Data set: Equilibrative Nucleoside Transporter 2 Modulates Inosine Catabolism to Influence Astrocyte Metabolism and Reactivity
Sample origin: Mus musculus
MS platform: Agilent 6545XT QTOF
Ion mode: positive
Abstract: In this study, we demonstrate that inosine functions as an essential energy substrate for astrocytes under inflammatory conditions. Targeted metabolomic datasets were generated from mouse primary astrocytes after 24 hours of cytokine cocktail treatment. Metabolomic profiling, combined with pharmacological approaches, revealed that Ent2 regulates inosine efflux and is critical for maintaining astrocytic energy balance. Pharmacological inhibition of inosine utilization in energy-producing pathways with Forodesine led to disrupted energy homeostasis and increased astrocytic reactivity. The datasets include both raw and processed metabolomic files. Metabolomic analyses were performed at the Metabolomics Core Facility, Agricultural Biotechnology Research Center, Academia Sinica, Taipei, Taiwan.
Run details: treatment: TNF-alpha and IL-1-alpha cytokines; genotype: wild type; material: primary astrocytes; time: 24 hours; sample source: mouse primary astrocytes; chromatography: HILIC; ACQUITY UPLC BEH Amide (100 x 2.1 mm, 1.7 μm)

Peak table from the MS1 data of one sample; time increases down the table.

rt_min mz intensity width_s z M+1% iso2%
4.60 108.080 4.4e2 38 - - -
4.60 82.998 3.1e2 3 - - -
4.62 424.912 3.7e2 2 - - -
4.63 402.931 5.5e2 3 - - -
4.63 347.084 5.2e2 3 - - -
4.63 88.040 4.3e2 4 - - -
4.63 165.054 3.6e2 22 - - -
4.63 199.200 3.1e2 9 - - -
4.64 215.964 7.2e2 4 - - -
4.64 113.115 6.7e2 67 - - -
4.64 209.956 6.0e2 3 - - -
4.64 74.024 5.5e2 4 - - -
4.64 249.910 4.0e2 2 - - -
4.64 124.086 3.7e2 22 - - -
4.64 418.904 2.9e2 2 - - -
4.65 440.886 3.5e2 2 - - -
4.65 287.905 2.6e2 4 - - -
4.66 111.078 3.6e2 5 - - -
4.66 130.159 3.5e2 6 - - -
4.67 181.108 5.9e2 5 - - -
4.67 100.075 4.7e2 15 - - -
4.69 210.086 5.2e2 5 - - -
4.69 95.060 5.0e2 6 - - -
4.69 125.071 4.1e2 19 - - -
4.70 144.065 1.3e3 4 - - -
4.70 116.071 1.0e3 4 - - -
4.70 245.113 6.6e2 3 - - -
4.70 83.050 3.3e2 9 - - -
4.70 79.054 3.1e2 9 - - -
4.70 70.065 7.2e2 52 - - -
4.70 162.076 4.0e2 3 - - -
4.72 81.913 4.8e2 90 - - -
4.73 202.179 5.0e2 88 - - -
4.73 135.044 2.9e2 3 - - -
4.73 370.752 2.5e2 3 - - -
4.75 298.813 8.2e2 24 - - -
4.75 156.149 4.4e2 4 - - -
4.75 123.055 3.3e2 3 - - -
4.76 156.101 1.0e3 5 - - -
4.77 213.207 3.5e2 27 - - -
4.78 338.805 5.7e2 23 - - -
4.78 82.914 5.1e2 95 - - -
4.79 178.873 1.2e3 25 - - -
4.79 140.126 6.7e2 82 - - -
4.79 162.899 5.5e2 32 - - -
4.79 436.724 5.1e2 22 - - -
4.79 314.786 3.9e2 7 - - -
4.80 56.049 3.5e2 2 - - -
4.81 437.301 4.0e2 9 - - -
4.81 485.939 3.0e2 2 - - -
4.82 346.046 1.0e3 3 - - -
4.82 308.091 9.6e2 3 - - -
4.82 463.958 5.1e2 2 - - -
4.82 447.984 4.3e2 2 - - -
4.82 109.076 3.7e2 14 - - -
4.82 91.054 3.6e2 23 - - -
4.82 95.060 2.5e2 7 - - -
4.83 330.072 4.3e2 2 - - -
4.83 82.998 3.1e2 11 - - -
4.84 156.077 4.4e2 7 - - -
4.85 100.112 3.8e2 4 - - -
4.85 196.856 3.6e2 3 - - -
4.85 167.107 3.1e2 13 - - -
4.86 463.316 2.4e2 4 - - -
4.87 210.196 5.5e2 67 - - -
4.87 99.044 4.0e2 12 - - -
4.87 121.064 3.1e2 4 - - -
4.88 77.038 4.5e2 38 - - -
4.90 282.838 6.7e2 22 - - -
4.90 79.054 3.0e2 3 - - -
4.91 125.107 1.2e3 56 - - -
4.91 437.302 2.9e2 7 - - -
4.92 314.786 3.3e2 6 - - -
4.93 560.077 4.3e2 2 - - -
4.93 429.239 3.8e2 35 - - -
4.94 354.779 5.7e2 25 - - -
4.94 471.102 3.9e2 2 - - -
4.95 144.927 9.1e2 25 - - -
4.95 404.776 4.1e2 20 - - -
4.95 246.181 3.5e2 4 - - -
4.96 420.750 5.3e2 23 - - -
4.96 130.159 3.8e2 24 - - -
4.96 322.830 3.6e2 11 - - -
4.97 103.955 5.2e2 41 - - -
4.98 261.174 5.7e2 50 - - -
4.98 227.186 2.5e2 11 - - -
4.99 152.070 3.2e2 5 - - -
5.00 408.007 3.3e2 3 - - -
5.00 139.075 2.6e2 7 - - -
5.01 468.093 8.1e2 3 - - -
5.01 386.024 7.7e2 4 - - -
5.01 147.169 7.6e2 27 - - -
5.01 426.046 7.0e2 4 - - -
5.01 370.051 5.5e2 3 - - -
5.01 423.981 5.0e2 2 - - -
5.01 119.035 4.5e2 2 - - -
5.02 266.864 3.2e2 7 - - -
5.02 157.169 2.6e2 5 - - -
5.03 82.065 1.4e3 77 - - -
5.03 165.054 3.8e2 16 - - -
